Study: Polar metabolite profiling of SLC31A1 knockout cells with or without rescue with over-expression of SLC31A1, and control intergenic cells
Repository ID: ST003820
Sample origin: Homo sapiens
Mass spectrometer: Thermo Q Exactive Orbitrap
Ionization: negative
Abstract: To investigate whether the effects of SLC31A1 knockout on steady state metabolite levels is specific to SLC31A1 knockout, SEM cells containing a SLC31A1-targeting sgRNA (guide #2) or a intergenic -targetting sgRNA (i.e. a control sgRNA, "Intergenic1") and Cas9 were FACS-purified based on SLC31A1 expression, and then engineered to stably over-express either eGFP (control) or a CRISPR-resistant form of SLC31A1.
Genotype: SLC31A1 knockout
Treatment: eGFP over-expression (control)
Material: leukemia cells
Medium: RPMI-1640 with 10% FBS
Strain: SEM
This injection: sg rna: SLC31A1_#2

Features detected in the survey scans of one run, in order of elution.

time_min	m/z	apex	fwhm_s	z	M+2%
1.79	290.990	1.1e6	8	-	-
1.79	280.952	1.0e6	7	-	-
1.79	482.254	9.3e5	13	2	-
1.79	281.122	8.5e5	11	-	-
1.79	241.217	8.4e5	6	-	-
1.79	716.524	8.1e5	21	-	-
1.79	423.228	7.5e5	10	-	-
1.79	486.941	7.1e5	10	-	-
1.79	339.164	6.1e5	13	-	-
1.79	297.244	4.1e5	3	-	-
1.79	507.981	4.0e5	8	-	-
1.79	253.217	3.6e5	8	-	-
1.81	373.033	4.8e5	6	-	-
1.81	311.134	4.3e5	11	-	-
1.81	848.602	3.1e6	62	-	-
1.81	94.114	3.0e6	11	-	-
1.81	391.024	3.0e6	11	-	-
1.81	239.060	2.2e6	11	-	-
1.81	350.017	2.1e6	15	1	-
1.81	94.112	1.9e6	11	-	-
1.81	878.972	1.7e6	11	-	-
1.81	426.987	1.7e6	6	-	-
1.81	341.060	1.6e6	7	-	-
1.81	815.028	1.6e6	13	-	-
1.81	744.556	1.6e6	83	-	-
1.81	94.753	1.3e6	14	-	-
1.81	105.751	1.3e6	14	-	-
1.81	485.992	1.2e6	14	-	-
1.81	289.024	1.0e6	8	-	-
1.81	94.226	9.3e5	9	-	-
1.81	699.497	9.0e5	7	-	-
1.81	122.991	8.9e5	19	-	-
1.81	243.010	7.7e5	9	-	-
1.81	673.157	7.4e5	9	-	-
1.81	94.224	7.1e5	13	-	-
1.81	108.004	7.0e5	9	-	-
1.81	316.011	7.0e5	9	-	-
1.81	300.947	6.9e5	9	-	-
1.81	500.279	6.3e5	18	-	-
1.81	80.130	6.1e5	9	-	-
1.81	262.988	5.9e5	5	-	-
1.81	305.976	5.6e5	6	-	-
1.81	235.031	5.4e5	8	-	-
1.81	278.983	4.3e5	3	-	-
1.81	674.485	4.0e5	17	-	-
1.83	423.035	1.8e6	8	-	-
1.83	257.990	1.2e6	9	-	-
1.83	281.249	1.2e6	21	-	-
1.84	422.973	3.2e6	10	-	-
1.84	224.002	2.5e6	11	-	-
1.84	226.029	2.4e6	11	-	-
1.84	185.969	2.2e6	24	-	-
1.84	226.027	2.0e6	8	-	-
1.84	422.958	1.8e6	14	-	-
1.84	259.984	1.8e6	11	-	-
1.84	832.985	1.5e6	11	-	-
1.84	366.982	1.5e6	14	-	-
1.84	422.765	9.5e5	6	-	-
1.84	866.555	9.4e5	11	-	-
1.84	373.992	9.1e5	13	-	-
1.84	307.138	8.0e5	11	-	-
1.84	378.812	8.0e5	7	-	-
1.84	394.025	7.6e5	16	-	-
1.84	293.122	7.6e5	9	-	-
1.84	379.209	7.1e5	5	-	-
1.84	269.249	7.1e5	6	-	-
1.84	353.974	6.8e5	15	-	-
1.84	423.234	5.6e5	6	-	-
1.84	298.934	5.1e5	3	-	-
1.84	94.334	4.9e5	9	-	-
1.84	277.145	4.8e5	8	-	-
1.84	239.066	4.6e5	6	-	-
1.84	240.059	4.5e5	7	-	-
1.84	91.740	4.3e5	9	-	-
1.84	305.122	3.9e5	6	-	-
1.86	276.987	2.8e6	14	1	-
1.86	416.947	1.5e6	11	-	-
1.86	426.998	1.3e6	10	-	-
1.86	299.026	9.0e5	11	-	-
1.86	257.176	5.8e5	9	-	-
1.87	212.002	3.2e6	14	-	-
1.87	275.979	3.0e6	11	-	-
1.87	309.171	2.3e6	8	1	-
1.87	270.207	2.1e6	12	-	-
1.87	382.998	1.9e6	10	-	-
1.87	154.996	1.6e6	13	-	-
1.87	379.039	1.5e6	6	-	-
1.87	205.160	1.4e6	17	-	-
1.87	318.998	1.4e6	4	-	-
1.87	849.606	1.4e6	83	-	-
1.87	421.037	1.1e6	11	-	-
1.87	743.544	9.9e5	38	-	-
1.87	181.992	9.5e5	6	-	-
1.87	151.981	9.4e5	9	-	-
1.87	239.129	9.3e5	8	-	-
1.87	267.106	9.3e5	6	-	-
1.87	480.310	8.4e5	15	-	-
1.87	277.181	8.3e5	11	-	-
1.87	482.756	8.2e5	6	-	-
1.87	334.001	7.2e5	14	-	-
1.87	156.996	6.8e5	11	-	-
1.87	227.997	6.8e5	3	-	-
1.87	299.202	6.6e5	11	-	-
1.87	768.552	6.4e5	19	-	-
1.87	150.014	6.3e5	6	-	-
1.87	616.472	5.7e5	25	1	-
1.87	422.029	5.1e5	6	-	-
1.87	522.922	4.3e5	5	-	-
1.87	585.361	4.1e5	14	-	-
1.87	352.012	3.8e5	8	-	-
1.87	336.327	3.7e5	6	-	-
1.87	306.026	3.2e5	11	-	-
1.89	506.979	2.0e6	13	-	-
1.89	216.124	2.2e6	13	-	-
1.89	551.956	2.2e6	11	-	-
1.89	352.981	2.0e6	14	1	-
1.89	199.170	1.9e6	11	-	-
1.89	227.017	1.6e6	4	-	-
1.89	336.021	1.5e6	12	-	-
1.89	223.028	1.2e6	15	-	-
1.89	338.107	9.3e5	12	-	-
1.89	267.025	5.9e5	16	-	-
1.89	395.018	5.7e5	10	-	-
1.89	528.274	4.8e5	6	-	-
1.89	367.985	4.3e5	6	-	-
1.89	478.295	4.1e5	13	-	-
1.89	179.017	4.0e5	6	-	-
1.89	288.016	3.6e5	5	-	-
1.91	349.977	2.0e6	11	-	-
1.91	354.102	1.1e6	9	-	-
1.92	503.974	2.0e6	12	1	43
1.92	332.975	1.0e6	9	-	-
1.92	872.600	6.3e5	6	-	-
1.92	723.518	6.3e5	11	-	-
1.92	582.342	6.2e5	17	-	-
1.92	786.529	5.6e5	6	-	-
1.92	583.931	4.7e5	8	-	-
1.92	242.020	3.7e5	5	-	-
1.92	507.984	3.6e5	3	-	-
1.92	282.207	3.5e5	11	-	-
1.92	645.451	3.4e5	9	-	-
1.92	585.927	3.2e5	5	-	-
1.92	397.344	3.0e5	5	-	-
1.92	241.217	3.0e5	3	-	-
1.94	251.483	7.1e5	6	-	-
1.94	356.118	3.1e5	8	-	-
1.95	210.041	3.1e6	11	-	-
1.95	682.012	2.9e6	6	1	12
1.95	456.975	2.7e6	10	1	54
1.95	350.985	2.2e6	8	1	-
1.95	240.034	2.2e6	8	-	-
1.95	185.155	2.2e6	9	-	-
1.95	347.244	6.8e5	13	-	-
1.95	579.936	5.1e5	11	-	-
1.95	253.145	4.7e5	5	-	-
1.95	317.183	4.6e5	8	-	-
1.95	581.933	4.6e5	6	-	-
1.95	305.147	4.6e5	10	-	-
1.95	318.056	3.6e5	5	-	-
1.95	765.569	3.5e5	6	-	-
1.95	435.252	3.4e5	7	-	-
1.95	436.284	2.6e5	5	-	-
1.97	515.992	8.7e5	12	-	-
1.97	499.101	5.2e5	12	-	-
1.97	507.254	3.7e5	8	-	-
1.97	425.004	2.0e6	4	-	-
1.97	262.064	1.0e6	8	-	-
1.97	584.358	1.0e6	20	-	-
1.97	556.326	7.0e5	16	1	-
1.97	123.902	6.6e5	50	-	-
1.97	277.029	5.6e5	9	-	-
1.97	114.936	4.4e5	14	-	-
1.97	409.237	4.2e5	14	-	-
1.97	88.004	3.4e5	74	-	-
1.97	464.316	3.4e5	7	-	-
1.97	239.140	3.2e5	16	-	-
1.99	639.900	2.3e6	14	1	9
1.99	369.312	4.6e5	12	-	-
2.00	498.290	2.3e6	12	1	-
2.00	354.962	2.1e6	8	1	38
2.00	302.985	2.0e6	8	1	13
2.00	591.944	1.9e6	11	1	14
2.00	166.040	1.9e6	8	-	-
2.00	149.009	1.6e6	10	-	-
2.00	757.096	1.3e6	8	1	-
2.00	138.002	1.2e6	11	-	-
2.00	376.973	9.9e5	9	1	-
2.00	194.082	9.8e5	11	-	-
2.00	745.559	7.1e5	69	-	-
2.00	417.075	6.5e5	6	-	-
2.00	115.051	6.3e5	14	-	-
2.00	255.114	6.0e5	11	-	-
2.00	552.960	5.9e5	10	-	-
2.00	123.015	5.6e5	6	-	-
2.00	155.108	5.4e5	13	-	-
2.00	274.029	5.2e5	8	-	-
2.00	301.011	4.2e5	7	-	-
2.00	860.609	4.0e5	6	-	-
2.00	264.061	3.5e5	6	-	-
2.00	316.029	3.5e5	6	-	-
2.00	307.163	3.3e5	5	-	-
2.00	791.543	3.2e5	6	-	-
2.00	112.004	3.1e5	13	-	-
2.00	576.952	3.1e5	8	-	-
2.00	485.086	3.1e5	10	-	-
2.00	386.934	2.9e5	8	-	-
2.00	483.170	2.9e5	8	-	-
2.00	516.995	2.9e5	6	-	-
2.02	359.169	1.7e6	11	-	-
2.02	272.039	7.3e5	10	-	-
2.03	106.041	2.6e6	8	-	-
2.03	575.995	1.6e6	5	1	36
2.03	747.039	1.3e6	8	1	-
2.03	107.036	1.3e6	6	-	-
2.03	214.009	1.2e6	8	-	-
2.03	149.097	7.9e5	13	-	-
2.03	355.074	6.8e5	7	-	-
2.03	389.179	6.5e5	10	1	-
2.03	201.113	6.4e5	10	-	-
2.03	475.227	6.1e5	13	-	-
2.03	117.035	5.4e5	6	-	-
2.03	716.525	4.6e5	30	-	-
2.03	74.007	3.9e5	6	-	-
2.03	421.942	3.8e5	8	-	-
2.03	169.123	3.5e5	8	-	-
2.03	138.986	3.1e5	13	-	-
2.03	247.055	2.8e5	6	-	-
2.04	257.982	2.1e6	22	1	-
2.04	391.195	9.0e5	8	1	-
2.04	575.949	8.3e5	9	-	-
2.04	221.082	4.2e5	10	-	-
2.04	227.038	4.0e5	10	-	-
2.05	212.012	3.5e6	8	-	-
2.05	288.045	1.7e6	9	1	-
2.05	229.959	1.4e6	10	-	-
2.05	249.047	8.9e5	8	-	-
2.05	278.006	8.3e5	7	-	-
2.05	202.145	7.9e5	10	-	-
2.05	332.035	7.4e5	9	-	-
2.05	657.135	6.7e5	5	1	-
2.05	232.044	6.5e5	8	-	-
2.05	135.945	6.4e5	19	-	-
2.05	177.092	5.7e5	8	-	-
2.05	297.055	5.5e5	8	-	-
2.05	471.070	5.4e5	10	1	-
2.05	240.161	5.0e5	10	-	-
2.05	131.036	5.0e5	14	-	-
2.05	667.191	4.3e5	8	1	-
2.05	316.040	4.2e5	8	-	-
2.05	118.051	4.0e5	6	-	-
2.05	242.052	3.4e5	7	-	-
2.05	360.173	3.3e5	10	-	-
2.05	321.996	3.1e5	6	-	-
2.05	472.979	3.0e5	6	-	-
2.05	272.050	3.0e5	8	-	-
2.05	250.055	2.7e5	6	-	-
2.07	318.968	6.1e5	10	-	-
2.07	427.172	3.5e5	6	-	-
2.07	647.077	3.4e5	6	-	-
2.07	443.202	3.2e5	13	-	-
2.07	547.261	3.0e5	8	-	-
2.08	344.027	2.1e6	7	1	10
2.08	341.281	1.8e6	10	1	-
2.08	448.308	1.8e6	8	1	-
2.08	463.228	5.9e5	11	-	-
2.08	449.049	5.8e5	12	1	-
2.08	168.984	5.7e5	11	-	-
2.08	283.192	5.0e5	8	-	-
2.08	232.013	4.9e5	7	-	-
2.08	198.990	4.9e5	14	-	-
2.08	163.113	4.9e5	14	-	-
2.08	303.948	4.4e5	8	-	-
2.08	362.958	3.8e5	8	-	-
2.08	379.195	3.3e5	8	-	-
2.08	461.212	3.3e5	8	-	-
2.08	195.048	2.8e5	10	-	-
2.08	299.271	2.7e5	10	-	-
2.10	307.112	5.9e5	8	-	-
2.10	465.019	5.2e5	6	-	-
2.10	692.033	3.5e5	6	-	-
2.10	592.071	3.3e5	3	-	-
2.10	509.298	3.1e5	10	-	-
2.10	197.996	3.4e6	8	-	-
2.10	136.040	3.1e6	8	-	-
2.10	393.981	2.9e6	8	1	-
2.10	413.064	2.0e6	6	1	8
2.10	182.038	1.5e6	8	-	-
2.10	199.993	1.1e6	6	-	-
2.10	190.051	1.1e6	6	-	-
2.10	431.201	1.0e6	8	1	-
2.10	214.018	8.0e5	6	-	-
2.10	217.998	7.5e5	6	-	-
2.10	101.072	6.8e5	6	-	-
2.10	188.104	6.8e5	11	-	-
2.10	141.092	6.7e5	8	-	-
2.10	517.989	6.7e5	12	1	36
2.10	263.991	6.6e5	5	-	-
2.10	349.991	6.0e5	8	-	-
2.10	102.056	5.6e5	14	-	-
2.10	227.005	5.2e5	6	-	-
2.10	173.118	5.0e5	11	-	-
2.10	489.026	4.9e5	6	-	-
2.10	185.118	4.8e5	13	-	-
2.10	184.035	4.4e5	10	-	-
2.10	390.041	4.1e5	6	-	-
2.10	515.234	3.6e5	7	-	-
2.10	356.169	3.1e5	10	-	-
2.10	581.092	3.1e5	3	-	-
2.10	263.023	3.0e5	8	-	-
2.12	366.063	9.4e5	6	1	-
2.12	322.073	7.0e5	5	-	-
2.12	271.979	3.5e5	8	-	-
2.13	315.143	2.3e6	5	1	-
2.13	237.125	1.9e6	9	1	-
2.13	260.050	1.7e6	6	1	-
2.13	171.103	1.6e6	10	-	-
2.13	347.169	1.3e6	5	1	-
2.13	304.040	1.1e6	6	1	-
2.13	241.085	9.5e5	6	-	-
2.13	419.202	9.2e5	8	1	-
2.13	561.970	8.8e5	8	1	9
2.13	246.034	8.3e5	12	-	-
2.13	228.160	8.2e5	4	-	-
2.13	199.084	7.7e5	14	-	-
2.13	438.992	7.1e5	11	1	-
2.13	295.898	7.1e5	5	-	-
2.13	154.006	7.0e5	6	-	-
2.13	231.110	6.7e5	7	-	-
2.13	196.007	6.7e5	6	-	-
2.13	268.065	6.6e5	5	-	-
2.13	254.698	5.8e5	10	3	-
2.13	283.116	5.8e5	5	-	-
2.13	289.932	5.6e5	5	-	-
2.13	547.024	5.4e5	4	-	-
2.13	213.023	5.3e5	6	-	-
2.13	184.017	5.2e5	6	-	-
2.13	617.258	5.1e5	4	-	-
2.13	362.046	5.0e5	7	-	-
2.13	271.116	4.9e5	6	-	-
2.13	503.234	4.7e5	8	-	-
2.13	127.077	4.6e5	6	-	-
2.13	183.102	4.4e5	10	-	-
2.13	321.001	4.4e5	13	-	-
2.13	285.126	4.4e5	5	-	-
2.13	110.991	4.2e5	8	-	-
2.13	233.039	4.1e5	6	-	-
2.13	535.260	3.8e5	7	-	-
2.13	303.143	3.8e5	5	-	-
2.13	272.137	3.5e5	11	-	-
2.13	352.007	3.4e5	6	-	-
2.13	239.075	3.3e5	5	-	-
2.13	681.044	3.3e5	7	-	-
2.13	366.023	3.2e5	4	-	-
2.13	435.033	3.0e5	13	-	-
2.13	417.186	2.9e5	6	-	-
2.13	383.145	2.9e5	5	-	-
2.13	301.166	2.7e5	8	-	-
2.13	348.030	2.7e5	5	-	-
2.13	243.208	2.7e5	5	-	-
2.15	526.166	1.9e6	5	1	-
2.15	646.987	1.2e6	17	1	-
2.15	487.126	1.1e6	5	1	-
2.15	387.175	1.1e6	6	1	-
2.15	536.045	1.0e6	7	1	-
2.15	611.084	8.9e5	6	1	21
2.15	443.038	8.4e5	6	1	-
2.15	466.085	7.4e5	10	-	-
2.15	492.019	6.6e5	4	1	-
2.15	241.145	5.3e5	6	-	-
2.15	399.175	4.2e5	10	-	-
2.15	459.208	3.0e5	8	-	-
2.16	489.199	2.1e6	6	1	-
2.16	501.200	2.0e6	6	1	-
2.16	571.159	1.6e6	5	1	-
2.16	559.159	1.3e6	5	1	-
2.16	573.232	9.2e5	8	1	-
2.16	529.998	8.4e5	6	1	-
2.16	165.067	5.3e5	11	-	-
2.16	157.087	5.0e5	11	-	-
2.16	355.149	4.5e5	7	-	-
2.16	232.019	4.2e5	8	-	-
2.16	471.208	4.2e5	6	-	-
2.16	643.192	3.7e5	7	1	-
2.16	689.290	3.5e5	4	-	-
2.16	531.087	3.4e5	5	-	-
2.16	680.196	3.3e5	5	-	-
2.16	417.167	3.2e5	5	-	-
2.16	491.234	3.1e5	6	-	-
2.16	82.041	3.1e5	18	-	-
2.16	236.093	2.8e5	8	-	-
2.16	136.052	2.7e5	8	-	-
2.16	122.036	2.7e5	6	-	-
2.18	645.264	2.8e5	8	1	-
2.18	132.057	9.5e5	16	-	-
2.18	334.051	7.8e5	15	-	-
2.18	171.068	6.6e5	8	-	-
2.18	116.080	5.9e5	19	-	-
2.18	159.068	4.9e5	6	-	-
2.18	145.052	4.8e5	8	-	-
2.18	148.052	4.6e5	8	-	-
